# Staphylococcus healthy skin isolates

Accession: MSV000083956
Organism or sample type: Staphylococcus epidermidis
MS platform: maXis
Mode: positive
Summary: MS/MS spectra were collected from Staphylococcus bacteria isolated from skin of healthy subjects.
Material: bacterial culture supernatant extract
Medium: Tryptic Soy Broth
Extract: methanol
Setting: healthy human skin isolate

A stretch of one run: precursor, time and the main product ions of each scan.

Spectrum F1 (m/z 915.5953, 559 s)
strong (>30%): 915.606
medium (5-30%): 87.042 191.126 195.002 199.088 240.981 248.189 320.805 405.150 525.478 553.512 589.486 645.339 648.408 663.472 674.997 855.207 911.638

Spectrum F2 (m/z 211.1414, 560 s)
strong (>30%): 211.141
medium (5-30%): 119.083 183.149 184.126 193.080
weak (<5%): 151.947

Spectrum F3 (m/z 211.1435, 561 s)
strong (>30%): 211.146
medium (5-30%): 183.127

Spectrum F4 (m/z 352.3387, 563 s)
strong (>30%): 329.323 330.329 352.338
medium (5-30%): 97.103 99.057 100.069 105.075 111.118 175.164 189.160
weak (<5%): 77.042 119.092 147.122 168.983 203.178

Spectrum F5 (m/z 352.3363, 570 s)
strong (>30%): 329.320 352.339
medium (5-30%): 93.035 123.076 123.097 127.090 145.082 145.105 147.117 267.141 284.278 297.042 298.234 315.152 330.319 331.321 347.319 350.192

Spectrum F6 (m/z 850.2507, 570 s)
strong (>30%): 285.005 299.060 355.066 371.098 372.105
medium (5-30%): 223.062 281.052 286.010 300.066 341.013 356.067 359.030 373.102 429.094 445.120 448.103 808.003 850.253

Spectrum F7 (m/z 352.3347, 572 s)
strong (>30%): 329.318 352.340
medium (5-30%): 84.080 87.036 93.038 105.074 132.101 151.116 177.097 220.180 291.241 294.173 296.324 309.283 311.059 330.322 335.301 336.365

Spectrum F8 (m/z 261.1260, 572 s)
strong (>30%): 261.123
medium (5-30%): 162.019 172.115 251.918

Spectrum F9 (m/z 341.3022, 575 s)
strong (>30%): 177.012 196.085 204.089 225.029 281.268 335.139

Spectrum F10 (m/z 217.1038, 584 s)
strong (>30%): 217.103
medium (5-30%): 133.934 174.895 177.087 192.926
weak (<5%): 151.954

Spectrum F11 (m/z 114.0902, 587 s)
strong (>30%): 114.091
medium (5-30%): 114.024

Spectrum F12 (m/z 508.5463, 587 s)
strong (>30%): 508.547
medium (5-30%): 254.246 256.266 282.268
weak (<5%): 211.145 255.239 265.185 271.243 276.077 284.291 299.307 330.081 341.126 359.310 402.957 412.022 435.251 468.748

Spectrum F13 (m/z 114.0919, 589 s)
strong (>30%): 114.092
medium (5-30%): 97.063

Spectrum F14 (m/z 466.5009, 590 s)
strong (>30%): 166.082 211.107 221.103 234.035 242.241 256.258 270.134 321.998 342.982 394.192 408.020 422.349 427.128 451.362

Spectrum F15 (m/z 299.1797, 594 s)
strong (>30%): 126.053 156.142 209.071 253.173 255.036 297.116

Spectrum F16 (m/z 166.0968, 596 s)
strong (>30%): 125.073 166.100
medium (5-30%): 120.077 124.044 124.079 131.052 149.068 149.084
weak (<5%): 125.138

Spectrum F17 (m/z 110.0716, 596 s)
strong (>30%): 110.071
medium (5-30%): 100.948

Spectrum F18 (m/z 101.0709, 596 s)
strong (>30%): 101.070
weak (<5%): 85.703

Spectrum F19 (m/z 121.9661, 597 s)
strong (>30%): 121.965
medium (5-30%): 98.945 99.951 103.957 112.967
weak (<5%): 82.938

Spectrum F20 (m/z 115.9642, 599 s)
strong (>30%): 115.964
medium (5-30%): 90.949 91.967 92.946 93.948 94.942 107.059 108.951 110.959
weak (<5%): 75.961 106.945
